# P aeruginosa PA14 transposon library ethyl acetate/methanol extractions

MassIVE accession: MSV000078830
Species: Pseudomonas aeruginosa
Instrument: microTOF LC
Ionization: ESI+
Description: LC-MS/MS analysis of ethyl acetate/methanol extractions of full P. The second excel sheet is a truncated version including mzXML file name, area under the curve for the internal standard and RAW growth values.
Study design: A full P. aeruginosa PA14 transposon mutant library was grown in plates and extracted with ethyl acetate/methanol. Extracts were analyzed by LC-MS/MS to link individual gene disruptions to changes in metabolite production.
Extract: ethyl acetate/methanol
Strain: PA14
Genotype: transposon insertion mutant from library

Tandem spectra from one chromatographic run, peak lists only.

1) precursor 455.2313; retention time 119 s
[70.0661, 13%]
[102.0544, 6%]
[167.0830, 5%]
[169.1387, 6%]
[195.0810, 7%]
[207.1124, 5%]
[209.0893, 6%]
[213.0874, 9%]
[215.1405, 100%]
[216.1447, 17%]
[229.1525, 4%]
[230.0757, 4%]
[245.1174, 9%]
[292.1372, 8%]

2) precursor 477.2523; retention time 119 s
[150.0571, 15%]
[151.0648, 7%]
[152.0630, 10%]
[157.1007, 10%]
[167.0857, 11%]
[168.0679, 22%]
[214.0564, 38%]
[216.1474, 8%]
[217.1134, 7%]
[225.1275, 7%]
[229.1558, 100%]
[230.1630, 14%]
[249.0898, 13%]
[378.1275, 25%]

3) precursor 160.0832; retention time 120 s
[77.0442, 17%]
[91.0552, 19%]
[95.0513, 21%]
[105.0482, 18%]
[115.0575, 50%]
[117.0586, 55%]
[118.0688, 100%]
[129.0430, 16%]
[132.0832, 20%]
[134.0651, 20%]
[143.0672, 15%]
[146.0713, 17%]

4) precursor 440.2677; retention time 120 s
[167.0831, 20%]
[171.0809, 17%]
[181.1027, 25%]
[183.1492, 23%]
[184.1081, 31%]
[196.0662, 41%]
[211.1445, 35%]
[212.1050, 100%]
[213.0978, 58%]
[229.1606, 42%]
[230.1216, 38%]
[264.1345, 12%]
[310.1382, 35%]
[327.1630, 40%]

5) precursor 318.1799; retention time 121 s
[116.0716, 12%]
[120.0829, 26%]
[125.0701, 33%]
[129.1030, 16%]
[130.0809, 11%]
[147.1076, 14%]
[153.1022, 20%]
[203.1180, 14%]
[217.1317, 11%]
[227.1214, 43%]
[244.1675, 31%]
[255.1103, 27%]
[300.1692, 100%]
[301.1749, 18%]

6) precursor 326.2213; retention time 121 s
[70.0680, 13%]
[86.0987, 18%]
[116.0722, 26%]
[125.0773, 4%]
[137.0108, 4%]
[183.1476, 24%]
[185.1658, 27%]
[190.0384, 4%]
[211.1503, 5%]
[213.1238, 100%]
[214.1258, 11%]
[215.1366, 8%]
[229.1514, 11%]
[272.1676, 3%]

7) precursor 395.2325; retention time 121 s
[70.0700, 24%]
[110.0746, 100%]
[155.0942, 25%]
[198.1218, 15%]
[209.0992, 14%]
[217.1213, 55%]
[221.1068, 16%]
[249.1012, 22%]
[266.1260, 98%]
[267.1243, 17%]
[328.1376, 15%]
[339.1916, 22%]
[345.1770, 20%]
[363.1774, 27%]

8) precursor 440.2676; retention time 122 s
[167.0820, 24%]
[171.0769, 26%]
[181.1010, 24%]
[183.1465, 12%]
[184.1081, 30%]
[195.0765, 23%]
[196.0659, 19%]
[211.1496, 51%]
[212.1045, 100%]
[229.1551, 32%]
[230.1140, 27%]
[310.1494, 14%]
[327.1743, 38%]
[328.1746, 11%]

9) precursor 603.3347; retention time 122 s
[70.0661, 8%]
[136.0775, 5%]
[147.0808, 5%]
[169.1338, 23%]
[197.1291, 34%]
[227.1032, 12%]
[233.1314, 6%]
[244.1289, 100%]
[245.1227, 13%]
[246.1357, 6%]
[261.1227, 9%]
[342.1865, 5%]
[360.1966, 5%]
[458.2529, 5%]

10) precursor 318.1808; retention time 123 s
[70.0677, 9%]
[102.0930, 10%]
[120.0832, 16%]
[125.0720, 13%]
[153.1029, 18%]
[181.0969, 13%]
[182.1042, 9%]
[217.1340, 17%]
[227.1213, 65%]
[244.1680, 39%]
[245.1274, 13%]
[255.1107, 13%]
[300.1722, 100%]
[301.1707, 26%]

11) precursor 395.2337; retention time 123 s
[86.0966, 14%]
[110.0739, 100%]
[155.0928, 50%]
[183.1465, 18%]
[199.1088, 14%]
[208.1085, 12%]
[217.1178, 55%]
[221.1062, 28%]
[229.1524, 13%]
[245.1126, 21%]
[249.1003, 33%]
[266.1269, 85%]
[339.2073, 17%]
[363.1890, 14%]

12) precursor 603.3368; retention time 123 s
[70.0678, 3%]
[136.0748, 8%]
[147.0775, 7%]
[169.1342, 11%]
[197.1292, 20%]
[227.1049, 4%]
[233.1292, 7%]
[244.1312, 100%]
[245.1352, 7%]
[261.1263, 6%]
[342.1820, 3%]
[360.1898, 6%]
[407.1946, 9%]
[504.2412, 3%]

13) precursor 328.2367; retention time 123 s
[70.0694, 51%]
[86.0992, 21%]
[116.0762, 33%]
[180.1146, 17%]
[183.1535, 100%]
[184.1571, 19%]
[185.1671, 31%]
[208.1116, 29%]
[209.0998, 15%]
[213.1286, 17%]
[215.1426, 32%]
[229.1548, 33%]
[251.1476, 16%]
[276.1706, 19%]

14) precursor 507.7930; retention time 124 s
[110.0777, 12%]
[155.1006, 14%]
[208.1059, 13%]
[217.1191, 100%]
[235.1170, 24%]
[237.1177, 12%]
[266.1247, 53%]
[314.1711, 44%]
[315.1754, 12%]
[346.1634, 13%]
[363.1773, 28%]
[473.2260, 23%]
[474.2137, 22%]
[476.2577, 13%]

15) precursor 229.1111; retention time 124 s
[84.0436, 5%]
[91.0613, 5%]
[111.0592, 7%]
[125.0715, 12%]
[141.0691, 5%]
[153.1022, 7%]
[154.1055, 6%]
[158.0284, 5%]
[172.0042, 7%]
[181.0976, 100%]
[182.1016, 15%]
[183.1206, 5%]
[187.0748, 4%]

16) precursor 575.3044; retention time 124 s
[120.0884, 24%]
[195.1102, 20%]
[215.1448, 22%]
[216.1042, 26%]
[217.1323, 61%]
[226.1202, 35%]
[230.1138, 31%]
[234.1095, 56%]
[244.1289, 21%]
[245.1303, 42%]
[323.1700, 20%]
[331.1672, 40%]
[428.2125, 100%]
[429.2211, 29%]

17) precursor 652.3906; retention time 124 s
[207.1024, 6%]
[208.1081, 14%]
[209.0960, 8%]
[211.1468, 6%]
[217.1202, 23%]
[276.1691, 11%]
[294.1779, 5%]
[314.1726, 100%]
[315.1740, 12%]
[321.1885, 5%]
[322.1774, 8%]
[339.2025, 19%]
[436.2586, 4%]
[634.3600, 10%]

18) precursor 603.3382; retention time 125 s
[136.0761, 4%]
[147.0776, 10%]
[169.1351, 12%]
[197.1298, 14%]
[198.1297, 3%]
[227.1039, 6%]
[233.1292, 6%]
[244.1313, 100%]
[245.1310, 11%]
[261.1235, 7%]
[342.1825, 3%]
[360.1919, 5%]
[407.1933, 5%]
[504.2450, 5%]

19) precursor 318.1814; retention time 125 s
[70.0688, 17%]
[102.0929, 17%]
[120.0847, 34%]
[130.0669, 32%]
[153.1007, 28%]
[158.0900, 18%]
[181.1019, 26%]
[217.1333, 18%]
[227.1171, 42%]
[228.1226, 16%]
[244.1680, 26%]
[255.1228, 24%]
[300.1702, 100%]
[301.1793, 17%]

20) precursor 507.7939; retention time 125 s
[110.0751, 13%]
[155.0943, 12%]
[181.0974, 11%]
[191.0796, 13%]
[217.1190, 100%]
[218.1229, 13%]
[266.1237, 27%]
[300.1460, 17%]
[314.1696, 48%]
[328.1758, 15%]
[345.1667, 27%]
[346.1578, 12%]
[363.1770, 32%]
[474.2100, 33%]

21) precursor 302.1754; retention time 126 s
[70.0703, 25%]
[72.0840, 18%]
[84.0435, 32%]
[98.0551, 20%]
[115.0892, 13%]
[136.0772, 32%]
[137.0742, 19%]
[147.0711, 15%]
[169.1326, 100%]
[197.1267, 33%]
[227.1043, 42%]
[233.1302, 74%]
[244.1337, 29%]
[261.1180, 12%]

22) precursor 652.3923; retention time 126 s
[208.1094, 7%]
[211.1478, 6%]
[217.1211, 24%]
[276.1736, 5%]
[296.1673, 4%]
[314.1728, 100%]
[315.1758, 10%]
[321.1940, 9%]
[322.1765, 9%]
[339.2032, 17%]
[340.2061, 5%]
[391.2360, 5%]
[427.2553, 5%]
[634.3546, 7%]

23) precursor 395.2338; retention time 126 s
[70.0666, 9%]
[86.0950, 9%]
[110.0727, 74%]
[155.0951, 100%]
[181.0991, 11%]
[192.0856, 9%]
[209.0899, 16%]
[217.1181, 40%]
[248.1121, 13%]
[249.0973, 29%]
[266.1259, 71%]
[276.1760, 13%]
[328.1530, 11%]
[363.1794, 20%]

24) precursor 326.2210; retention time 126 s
[70.0667, 54%]
[116.0709, 33%]
[146.0255, 20%]
[180.1131, 30%]
[183.1488, 71%]
[208.1089, 51%]
[211.1369, 22%]
[213.1302, 39%]
[215.1378, 27%]
[229.1531, 100%]
[276.1710, 28%]
[277.1830, 20%]
[321.1928, 22%]
[322.1726, 18%]

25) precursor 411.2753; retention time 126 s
[70.0714, 4%]
[110.0740, 6%]
[136.0723, 6%]
[148.0498, 4%]
[149.0753, 4%]
[166.0545, 4%]
[171.1416, 10%]
[197.1270, 7%]
[199.1313, 4%]
[213.1243, 100%]
[214.1294, 11%]
[215.1321, 5%]
[258.0693, 5%]
[332.2077, 5%]

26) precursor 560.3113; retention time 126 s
[86.0997, 4%]
[140.0743, 3%]
[199.1109, 4%]
[203.1028, 29%]
[211.1403, 3%]
[217.1195, 100%]
[218.1241, 9%]
[231.0990, 42%]
[232.1037, 5%]
[245.1166, 6%]
[246.1217, 2%]
[330.1999, 3%]
[344.1804, 3%]
[360.1880, 2%]

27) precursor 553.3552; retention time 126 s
[130.0506, 4%]
[147.0771, 19%]
[183.1501, 16%]
[201.1245, 6%]
[211.1440, 25%]
[212.1049, 18%]
[227.0961, 6%]
[229.1525, 6%]
[230.1137, 5%]
[244.1304, 100%]
[245.1313, 20%]
[310.2116, 5%]
[327.1638, 7%]
[343.1945, 6%]

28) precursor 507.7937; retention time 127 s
[110.0742, 23%]
[155.0941, 12%]
[191.0856, 15%]
[208.1099, 12%]
[217.1197, 100%]
[235.1209, 17%]
[237.1202, 14%]
[266.1269, 39%]
[314.1729, 71%]
[328.1787, 12%]
[345.1674, 16%]
[363.1809, 32%]
[473.2249, 15%]
[474.2099, 28%]

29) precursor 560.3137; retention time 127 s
[70.0686, 3%]
[86.0992, 4%]
[140.0723, 3%]
[168.0674, 3%]
[181.0993, 2%]
[185.0948, 2%]
[203.1055, 25%]
[204.1153, 2%]
[217.1210, 100%]
[218.1244, 5%]
[231.1002, 38%]
[232.1047, 2%]
[245.1181, 3%]
[330.2066, 4%]

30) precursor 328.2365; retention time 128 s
[70.0669, 22%]
[84.0845, 7%]
[86.1010, 23%]
[116.0758, 8%]
[181.1015, 10%]
[183.1494, 16%]
[185.1658, 8%]
[191.0326, 8%]
[208.1071, 25%]
[213.1294, 21%]
[215.1401, 39%]
[229.1547, 100%]
[230.1607, 9%]
[321.1947, 7%]

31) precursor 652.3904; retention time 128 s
[181.1022, 4%]
[208.1120, 13%]
[209.0976, 6%]
[217.1204, 43%]
[218.1202, 7%]
[276.1718, 6%]
[314.1726, 100%]
[315.1779, 9%]
[321.2001, 7%]
[322.1765, 17%]
[339.2025, 24%]
[427.2629, 8%]
[436.2491, 5%]
[634.3584, 13%]

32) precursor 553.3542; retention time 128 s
[147.0756, 14%]
[169.1362, 6%]
[183.1499, 11%]
[184.1174, 4%]
[201.1236, 4%]
[211.1439, 17%]
[212.1057, 18%]
[227.1036, 6%]
[229.1574, 4%]
[230.1142, 7%]
[244.1325, 100%]
[245.1327, 11%]
[325.1895, 4%]
[327.1658, 4%]

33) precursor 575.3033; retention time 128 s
[120.0854, 39%]
[171.0777, 12%]
[217.1351, 100%]
[218.1385, 15%]
[226.1266, 14%]
[230.1161, 11%]
[234.1079, 22%]
[245.1312, 25%]
[266.1286, 16%]
[295.1578, 10%]
[331.1692, 27%]
[428.2140, 85%]
[429.2204, 21%]
[575.2992, 17%]

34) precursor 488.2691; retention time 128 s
[70.0666, 18%]
[120.0836, 13%]
[183.1488, 9%]
[217.1364, 48%]
[218.1349, 14%]
[227.1065, 6%]
[243.1315, 6%]
[244.1326, 100%]
[245.1273, 56%]
[324.6767, 7%]
[325.6652, 6%]
[341.1897, 46%]
[342.1916, 9%]
[464.7296, 6%]

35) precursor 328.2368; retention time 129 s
[70.0687, 30%]
[72.0836, 16%]
[86.0982, 25%]
[116.0729, 13%]
[183.1522, 16%]
[197.1276, 15%]
[208.1086, 10%]
[215.1407, 87%]
[216.1378, 12%]
[226.1280, 10%]
[229.1577, 100%]
[230.1620, 11%]
[276.1812, 10%]
[322.1750, 12%]

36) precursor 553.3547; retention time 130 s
[70.0687, 2%]
[130.0539, 2%]
[147.0783, 11%]
[169.1327, 3%]
[183.1518, 10%]
[197.1255, 2%]
[211.1455, 17%]
[212.1363, 3%]
[227.1011, 4%]
[229.1547, 5%]
[244.1314, 100%]
[245.1325, 9%]
[310.2122, 2%]
[343.2045, 5%]

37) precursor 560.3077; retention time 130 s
[120.0834, 12%]
[141.0997, 20%]
[155.0805, 18%]
[169.0946, 18%]
[183.1468, 18%]
[203.1051, 18%]
[217.1222, 75%]
[229.1624, 14%]
[231.0964, 51%]
[244.1334, 22%]
[245.1161, 100%]
[247.1333, 11%]
[263.1414, 22%]
[360.1952, 17%]

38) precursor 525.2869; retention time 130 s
[70.0694, 3%]
[84.0437, 5%]
[86.0991, 4%]
[141.0618, 3%]
[147.0782, 14%]
[211.1424, 4%]
[226.1256, 4%]
[227.1041, 9%]
[244.1311, 100%]
[245.1335, 15%]
[314.1806, 3%]
[346.1654, 3%]
[394.1547, 3%]
[410.2301, 2%]

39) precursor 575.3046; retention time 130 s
[70.0662, 17%]
[198.1242, 17%]
[211.1407, 15%]
[217.1342, 89%]
[218.1436, 20%]
[226.1189, 46%]
[244.1342, 13%]
[245.1286, 47%]
[323.1744, 13%]
[331.1612, 47%]
[428.2166, 100%]
[429.2183, 16%]
[447.2664, 14%]
[575.3117, 18%]

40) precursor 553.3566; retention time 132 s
[86.0996, 2%]
[130.0529, 3%]
[147.0787, 11%]
[169.1360, 2%]
[183.1510, 10%]
[197.1310, 2%]
[211.1461, 18%]
[212.1486, 2%]
[227.1048, 6%]
[244.1323, 100%]
[245.1343, 6%]
[310.2147, 4%]
[343.2000, 2%]
[440.2511, 2%]

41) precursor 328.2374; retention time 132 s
[70.0669, 12%]
[86.1002, 12%]
[116.0689, 4%]
[169.1350, 5%]
[170.1371, 3%]
[183.1537, 11%]
[184.1487, 3%]
[208.1094, 6%]
[209.1172, 4%]
[211.1470, 4%]
[215.1404, 100%]
[216.1436, 9%]
[229.1563, 29%]
[230.1527, 9%]

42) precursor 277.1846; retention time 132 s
[70.0696, 67%]
[86.1001, 42%]
[98.0594, 19%]
[130.0484, 39%]
[147.0740, 28%]
[151.1215, 21%]
[169.1360, 56%]
[170.1371, 22%]
[183.1495, 80%]
[211.1445, 100%]
[227.0999, 45%]
[244.1298, 23%]
[264.2168, 20%]
[265.2113, 23%]

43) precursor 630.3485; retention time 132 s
[129.1027, 5%]
[130.0572, 3%]
[147.0814, 9%]
[227.1042, 3%]
[240.1380, 6%]
[244.1308, 100%]
[245.1315, 11%]
[309.1941, 3%]
[337.1896, 4%]
[369.1906, 7%]
[370.1947, 3%]
[387.2050, 6%]
[391.2003, 10%]
[392.2015, 3%]

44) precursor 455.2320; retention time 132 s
[70.0697, 17%]
[84.0495, 13%]
[102.0580, 11%]
[118.0898, 16%]
[181.1009, 100%]
[183.1174, 48%]
[184.1227, 13%]
[209.0964, 52%]
[210.0953, 16%]
[211.1515, 29%]
[229.1220, 15%]
[246.1106, 10%]
[247.1269, 12%]
[382.1703, 12%]

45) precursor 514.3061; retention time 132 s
[155.0838, 75%]
[169.1335, 45%]
[187.0722, 26%]
[197.1286, 48%]
[229.1536, 24%]
[243.1331, 31%]
[244.1347, 20%]
[254.1561, 20%]
[256.1292, 28%]
[284.1267, 87%]
[302.1393, 18%]
[318.1684, 22%]
[415.2214, 100%]
[416.2237, 26%]

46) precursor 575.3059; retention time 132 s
[217.1290, 50%]
[226.1169, 46%]
[229.1476, 16%]
[230.1217, 17%]
[234.1119, 31%]
[244.1326, 20%]
[245.1302, 87%]
[266.1176, 15%]
[314.1339, 18%]
[331.1651, 67%]
[332.1654, 16%]
[428.2157, 100%]
[429.2197, 16%]
[447.2664, 18%]

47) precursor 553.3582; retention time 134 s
[70.0690, 2%]
[86.0988, 2%]
[130.0522, 2%]
[147.0783, 10%]
[169.1348, 3%]
[183.1502, 10%]
[197.1297, 2%]
[211.1457, 16%]
[227.1040, 5%]
[244.1322, 100%]
[245.1316, 9%]
[292.2015, 2%]
[310.2130, 3%]
[343.1999, 2%]

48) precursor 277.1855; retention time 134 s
[70.0678, 87%]
[72.0838, 16%]
[84.0476, 36%]
[86.0982, 50%]
[98.0636, 46%]
[130.0498, 57%]
[147.0795, 18%]
[165.1429, 22%]
[169.1363, 34%]
[183.1513, 100%]
[211.1443, 72%]
[227.1042, 32%]
[244.1330, 23%]
[264.2043, 19%]

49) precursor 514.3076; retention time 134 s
[155.0844, 54%]
[159.0782, 11%]
[169.1370, 28%]
[187.0729, 21%]
[197.1307, 22%]
[229.1538, 12%]
[243.1368, 41%]
[254.1530, 13%]
[256.1309, 18%]
[261.1471, 13%]
[284.1270, 100%]
[383.1904, 16%]
[415.2221, 97%]
[416.2265, 29%]

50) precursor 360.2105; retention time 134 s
[70.0680, 9%]
[104.0567, 8%]
[120.0798, 11%]
[181.0991, 8%]
[201.1179, 8%]
[215.1376, 5%]
[217.1340, 8%]
[218.1345, 6%]
[229.1562, 100%]
[230.1575, 13%]
[247.1223, 8%]
[262.1199, 6%]
[310.1312, 6%]
[312.1954, 5%]

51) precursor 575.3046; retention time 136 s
[120.0838, 18%]
[126.0592, 5%]
[195.1213, 7%]
[216.1014, 9%]
[217.1336, 57%]
[218.1402, 5%]
[226.1181, 9%]
[234.1096, 14%]
[245.1314, 48%]
[314.1369, 7%]
[323.1736, 6%]
[331.1634, 33%]
[428.2156, 100%]
[429.2086, 11%]

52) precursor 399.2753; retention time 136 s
[70.0672, 12%]
[72.0835, 3%]
[84.0435, 3%]
[101.1100, 3%]
[110.0741, 6%]
[143.1181, 11%]
[183.1487, 12%]
[210.0765, 3%]
[227.0922, 3%]
[229.1558, 100%]
[230.1615, 11%]
[231.1636, 4%]
[266.1234, 4%]
[285.1122, 3%]

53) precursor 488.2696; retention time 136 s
[70.0651, 12%]
[120.0821, 51%]
[126.0557, 10%]
[147.0772, 34%]
[211.1428, 21%]
[217.1338, 53%]
[229.1563, 8%]
[233.1262, 13%]
[244.1314, 100%]
[245.1230, 55%]
[261.1259, 12%]
[341.1847, 83%]
[342.1874, 21%]
[376.1873, 11%]

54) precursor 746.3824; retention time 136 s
[147.1155, 19%]
[167.0829, 21%]
[217.1353, 84%]
[226.1575, 31%]
[244.1685, 100%]
[259.0767, 29%]
[264.1374, 16%]
[328.1326, 22%]
[356.1353, 22%]
[475.2082, 24%]
[488.3013, 16%]
[503.1954, 19%]
[682.3551, 56%]
[683.3641, 18%]

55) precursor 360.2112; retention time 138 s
[70.0682, 12%]
[71.0714, 3%]
[86.0952, 2%]
[104.0553, 8%]
[116.0692, 2%]
[125.0729, 2%]
[153.1021, 2%]
[181.1000, 8%]
[183.1511, 5%]
[201.1077, 7%]
[229.1574, 100%]
[230.1612, 14%]
[263.1380, 3%]
[312.1923, 3%]

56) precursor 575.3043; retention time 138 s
[70.0662, 17%]
[120.0844, 18%]
[195.1126, 22%]
[203.1055, 23%]
[213.1258, 13%]
[217.1340, 100%]
[218.1384, 13%]
[226.1226, 53%]
[234.1029, 23%]
[245.1313, 37%]
[331.1608, 26%]
[332.1684, 19%]
[376.1829, 16%]
[428.2222, 79%]

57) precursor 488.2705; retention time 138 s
[120.0841, 25%]
[130.0516, 9%]
[136.0768, 11%]
[147.0777, 13%]
[195.1111, 15%]
[217.1353, 93%]
[218.1407, 10%]
[227.1027, 13%]
[233.1320, 11%]
[244.1317, 100%]
[245.1282, 48%]
[246.1288, 13%]
[341.1826, 77%]
[342.1868, 18%]

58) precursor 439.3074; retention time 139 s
[86.0997, 13%]
[120.0887, 9%]
[129.1012, 10%]
[142.0857, 8%]
[183.1506, 66%]
[195.1103, 8%]
[200.1414, 8%]
[201.1016, 8%]
[211.1474, 57%]
[213.1243, 37%]
[217.1156, 13%]
[229.1570, 100%]
[246.1390, 10%]
[326.2115, 71%]

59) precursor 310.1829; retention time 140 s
[70.0676, 34%]
[84.0828, 21%]
[103.0550, 13%]
[104.0523, 20%]
[120.0837, 87%]
[129.1033, 16%]
[147.1159, 57%]
[148.1181, 16%]
[217.1352, 96%]
[226.1561, 29%]
[227.1311, 18%]
[244.1693, 100%]
[245.1729, 15%]
[300.1762, 21%]

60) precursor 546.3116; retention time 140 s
[116.0752, 8%]
[136.0800, 6%]
[143.1190, 10%]
[171.1161, 7%]
[226.1157, 7%]
[229.1515, 6%]
[233.1293, 100%]
[234.1321, 10%]
[261.1263, 58%]
[262.1250, 14%]
[268.1636, 8%]
[279.1353, 22%]
[357.2099, 6%]
[376.1854, 12%]

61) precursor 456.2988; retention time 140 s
[101.0721, 15%]
[169.1374, 42%]
[181.0996, 15%]
[197.1321, 49%]
[198.1249, 49%]
[226.1193, 100%]
[242.1533, 81%]
[243.1340, 32%]
[244.1340, 14%]
[260.1638, 41%]
[263.1364, 14%]
[340.1889, 32%]
[357.2132, 71%]
[358.2157, 27%]

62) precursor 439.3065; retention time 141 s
[116.0743, 8%]
[126.0577, 12%]
[171.8959, 8%]
[183.1522, 71%]
[199.0653, 8%]
[211.1453, 62%]
[213.1235, 18%]
[227.0638, 15%]
[229.1559, 100%]
[230.1628, 10%]
[324.2366, 9%]
[326.2099, 65%]
[337.6679, 8%]
[394.3654, 8%]

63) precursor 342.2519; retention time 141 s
[70.0683, 12%]
[86.0970, 12%]
[166.1207, 6%]
[183.1517, 21%]
[187.0838, 7%]
[210.0838, 6%]
[212.1031, 7%]
[219.1337, 5%]
[226.1563, 4%]
[229.1561, 100%]
[230.1615, 22%]
[235.1154, 5%]
[288.1314, 7%]
[295.1193, 6%]

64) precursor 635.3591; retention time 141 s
[195.1148, 5%]
[209.0896, 6%]
[211.1431, 9%]
[217.1215, 37%]
[230.1137, 5%]
[244.1349, 22%]
[268.1733, 5%]
[296.1633, 8%]
[314.1742, 100%]
[315.1721, 14%]
[316.1858, 5%]
[341.1823, 22%]
[419.2303, 6%]
[427.2509, 8%]

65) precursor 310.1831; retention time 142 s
[70.0687, 26%]
[84.0827, 11%]
[104.0561, 18%]
[120.0832, 37%]
[129.1049, 14%]
[130.0894, 16%]
[147.1158, 49%]
[201.1366, 8%]
[217.1380, 53%]
[226.1568, 16%]
[227.1505, 7%]
[244.1687, 100%]
[245.1612, 14%]
[246.1662, 7%]

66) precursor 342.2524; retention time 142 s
[70.0708, 9%]
[86.1006, 4%]
[98.0636, 9%]
[126.0630, 6%]
[143.0901, 5%]
[183.1535, 16%]
[197.1328, 5%]
[211.1382, 5%]
[226.1616, 5%]
[229.1574, 100%]
[230.1646, 16%]
[251.2347, 5%]
[259.1562, 7%]
[303.1109, 4%]

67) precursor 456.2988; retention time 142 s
[132.1010, 15%]
[169.1322, 61%]
[197.1369, 21%]
[198.1191, 21%]
[226.1214, 100%]
[229.1536, 18%]
[242.1501, 42%]
[243.1406, 24%]
[260.1616, 28%]
[263.1392, 20%]
[340.1866, 25%]
[357.2173, 71%]
[358.2147, 17%]
[360.1940, 27%]

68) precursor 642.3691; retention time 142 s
[198.1230, 32%]
[215.1418, 17%]
[226.1205, 79%]
[227.1199, 17%]
[229.1468, 24%]
[258.1053, 15%]
[312.1568, 17%]
[314.1823, 20%]
[355.1617, 33%]
[357.1798, 18%]
[375.1971, 18%]
[455.2180, 34%]
[472.2448, 100%]
[473.2525, 32%]

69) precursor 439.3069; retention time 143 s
[126.0558, 11%]
[183.1493, 100%]
[187.1098, 10%]
[195.1115, 7%]
[211.1456, 61%]
[213.1322, 11%]
[227.1020, 11%]
[229.1555, 85%]
[230.1571, 10%]
[245.1297, 8%]
[260.0908, 7%]
[324.2274, 10%]
[326.2101, 75%]
[327.2142, 9%]

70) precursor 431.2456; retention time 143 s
[116.0729, 20%]
[120.0810, 38%]
[141.1017, 43%]
[169.0974, 100%]
[186.1715, 17%]
[215.1429, 28%]
[217.1358, 89%]
[218.1386, 19%]
[244.1669, 39%]
[245.1293, 45%]
[247.1152, 19%]
[263.1371, 50%]
[269.1412, 16%]
[270.1202, 29%]

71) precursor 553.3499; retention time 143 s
[183.1493, 18%]
[201.1207, 7%]
[211.1467, 16%]
[212.1038, 51%]
[229.1565, 100%]
[230.1217, 19%]
[239.1378, 10%]
[245.1205, 12%]
[267.1299, 19%]
[309.1464, 14%]
[325.1872, 21%]
[326.1841, 12%]
[343.1988, 11%]
[440.2524, 24%]

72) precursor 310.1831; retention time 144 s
[70.0687, 21%]
[84.0815, 11%]
[104.0547, 19%]
[120.0836, 31%]
[129.1049, 8%]
[130.0894, 17%]
[147.1145, 47%]
[217.1345, 30%]
[218.1329, 8%]
[226.1573, 17%]
[227.1417, 7%]
[244.1699, 100%]
[245.1669, 19%]
[300.1727, 18%]

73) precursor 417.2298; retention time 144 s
[70.0652, 5%]
[116.0704, 9%]
[120.0822, 13%]
[121.0913, 4%]
[127.0892, 80%]
[128.0931, 4%]
[155.0825, 100%]
[156.0837, 6%]
[202.1161, 4%]
[217.1418, 8%]
[229.1525, 4%]
[245.1321, 7%]
[263.1389, 5%]
[289.0946, 3%]

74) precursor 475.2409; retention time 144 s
[70.0694, 6%]
[153.0643, 6%]
[154.0563, 3%]
[159.0869, 3%]
[171.0774, 29%]
[172.0795, 6%]
[183.1489, 6%]
[219.0802, 20%]
[220.0848, 4%]
[229.0567, 3%]
[229.1566, 100%]
[230.1588, 10%]
[231.1637, 3%]
[475.2448, 4%]

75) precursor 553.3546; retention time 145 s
[183.1487, 14%]
[184.1080, 12%]
[211.1429, 16%]
[212.1041, 34%]
[229.1547, 100%]
[230.1571, 13%]
[239.1430, 6%]
[244.1349, 6%]
[245.1300, 5%]
[307.1821, 6%]
[309.1504, 16%]
[325.1886, 25%]
[343.1981, 8%]
[440.2454, 25%]

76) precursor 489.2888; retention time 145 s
[86.0998, 11%]
[116.0733, 21%]
[136.0777, 32%]
[183.1518, 57%]
[211.1466, 90%]
[212.1454, 13%]
[233.1304, 100%]
[234.1316, 12%]
[245.1325, 10%]
[261.1252, 47%]
[263.1416, 18%]
[279.1350, 51%]
[374.2039, 10%]
[376.1851, 26%]

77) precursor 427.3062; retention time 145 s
[70.0679, 16%]
[72.0845, 6%]
[116.0729, 11%]
[169.1357, 50%]
[170.1369, 6%]
[183.1519, 39%]
[184.1564, 8%]
[185.1654, 11%]
[197.1293, 39%]
[211.1454, 56%]
[212.1509, 6%]
[215.1396, 100%]
[216.1432, 10%]
[229.1617, 7%]

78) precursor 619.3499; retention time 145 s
[70.0714, 9%]
[104.0550, 9%]
[129.1009, 9%]
[147.1062, 10%]
[201.1078, 20%]
[202.1161, 11%]
[217.1370, 20%]
[226.1536, 9%]
[229.1034, 15%]
[244.1680, 100%]
[245.1638, 20%]
[376.1704, 26%]
[391.2384, 16%]
[488.2895, 14%]

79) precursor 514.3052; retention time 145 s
[110.0741, 11%]
[155.0882, 10%]
[159.0823, 16%]
[164.1138, 11%]
[183.1465, 16%]
[187.0661, 19%]
[213.1241, 11%]
[229.1568, 100%]
[240.1357, 11%]
[241.1244, 17%]
[276.1512, 11%]
[285.1417, 12%]
[328.2171, 12%]
[385.2037, 11%]

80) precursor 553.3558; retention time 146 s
[167.0829, 9%]
[183.1489, 12%]
[184.1086, 11%]
[195.0788, 9%]
[211.1456, 14%]
[212.1053, 45%]
[229.1566, 100%]
[230.1588, 11%]
[308.1621, 8%]
[309.1500, 17%]
[325.1891, 22%]
[326.1808, 8%]
[343.1979, 9%]
[440.2508, 19%]

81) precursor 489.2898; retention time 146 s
[70.0681, 20%]
[116.0717, 33%]
[136.0772, 63%]
[183.1514, 54%]
[211.1457, 88%]
[212.1515, 10%]
[233.1303, 100%]
[234.1328, 13%]
[261.1239, 56%]
[262.1288, 10%]
[263.1391, 20%]
[279.1361, 39%]
[374.1993, 15%]
[376.1892, 14%]

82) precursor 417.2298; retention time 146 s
[70.0715, 5%]
[116.0716, 14%]
[120.0824, 8%]
[127.0887, 39%]
[128.0855, 5%]
[155.0825, 100%]
[156.0836, 6%]
[217.1322, 7%]
[233.0865, 4%]
[245.1313, 7%]
[263.1438, 6%]
[274.1567, 6%]
[284.1417, 4%]
[302.1544, 6%]

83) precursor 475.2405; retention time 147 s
[84.0494, 7%]
[111.0660, 6%]
[126.0605, 6%]
[154.0501, 13%]
[159.0885, 8%]
[171.0752, 27%]
[183.1465, 7%]
[185.1039, 5%]
[207.0941, 5%]
[219.0801, 7%]
[220.0968, 6%]
[229.1549, 100%]
[230.1573, 6%]
[281.1200, 5%]

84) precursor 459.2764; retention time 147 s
[70.0706, 9%]
[72.0863, 8%]
[116.0716, 12%]
[157.0949, 9%]
[169.1345, 33%]
[195.1136, 19%]
[197.1285, 28%]
[212.1047, 9%]
[229.1523, 17%]
[263.1397, 100%]
[264.1490, 28%]
[360.1934, 67%]
[361.1982, 16%]
[386.1426, 10%]

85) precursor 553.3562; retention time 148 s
[167.0847, 10%]
[183.1504, 13%]
[184.1122, 8%]
[195.0782, 12%]
[211.1457, 13%]
[212.1059, 51%]
[229.1577, 100%]
[230.1600, 15%]
[267.1367, 9%]
[309.1492, 20%]
[325.1896, 20%]
[326.1798, 11%]
[343.2009, 13%]
[440.2525, 19%]

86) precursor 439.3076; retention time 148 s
[70.0678, 9%]
[86.0977, 7%]
[98.0661, 4%]
[183.1508, 53%]
[184.1551, 4%]
[195.1173, 4%]
[211.1458, 40%]
[212.1485, 5%]
[213.1256, 3%]
[229.1578, 100%]
[230.1620, 9%]
[324.2319, 3%]
[326.2091, 86%]
[327.2155, 13%]

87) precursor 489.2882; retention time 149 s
[70.0709, 10%]
[136.0778, 17%]
[154.0763, 8%]
[183.1508, 19%]
[211.1453, 26%]
[217.1408, 6%]
[229.1522, 21%]
[233.1308, 30%]
[245.1314, 100%]
[246.1305, 6%]
[247.0537, 6%]
[261.1251, 24%]
[263.1385, 21%]
[279.1376, 7%]

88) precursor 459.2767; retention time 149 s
[70.0684, 4%]
[98.0615, 4%]
[166.0873, 3%]
[167.1183, 7%]
[169.1340, 34%]
[197.1308, 21%]
[229.1588, 3%]
[245.1328, 3%]
[263.1418, 100%]
[264.1405, 10%]
[294.1898, 4%]
[360.1942, 94%]
[361.1962, 11%]
[362.1977, 3%]

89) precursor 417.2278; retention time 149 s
[70.0736, 6%]
[116.0720, 8%]
[120.0890, 9%]
[127.0894, 56%]
[128.0990, 10%]
[155.0846, 100%]
[156.0870, 6%]
[203.1058, 7%]
[216.1158, 6%]
[217.1361, 12%]
[222.0878, 6%]
[227.1447, 6%]
[245.1301, 16%]
[274.1540, 8%]

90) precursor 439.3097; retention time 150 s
[70.0685, 7%]
[86.0979, 9%]
[98.0604, 5%]
[116.0728, 3%]
[126.0554, 4%]
[183.1508, 34%]
[184.1566, 3%]
[195.1127, 4%]
[211.1460, 29%]
[212.1504, 5%]
[229.1581, 100%]
[230.1605, 14%]
[326.2106, 73%]
[327.2152, 11%]

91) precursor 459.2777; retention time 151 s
[70.0689, 15%]
[72.0864, 4%]
[98.0627, 6%]
[166.0872, 6%]
[169.1350, 31%]
[195.1160, 5%]
[197.1333, 9%]
[229.1544, 5%]
[263.1416, 100%]
[264.1433, 10%]
[348.1865, 6%]
[360.1936, 60%]
[361.1937, 15%]
[362.2048, 5%]
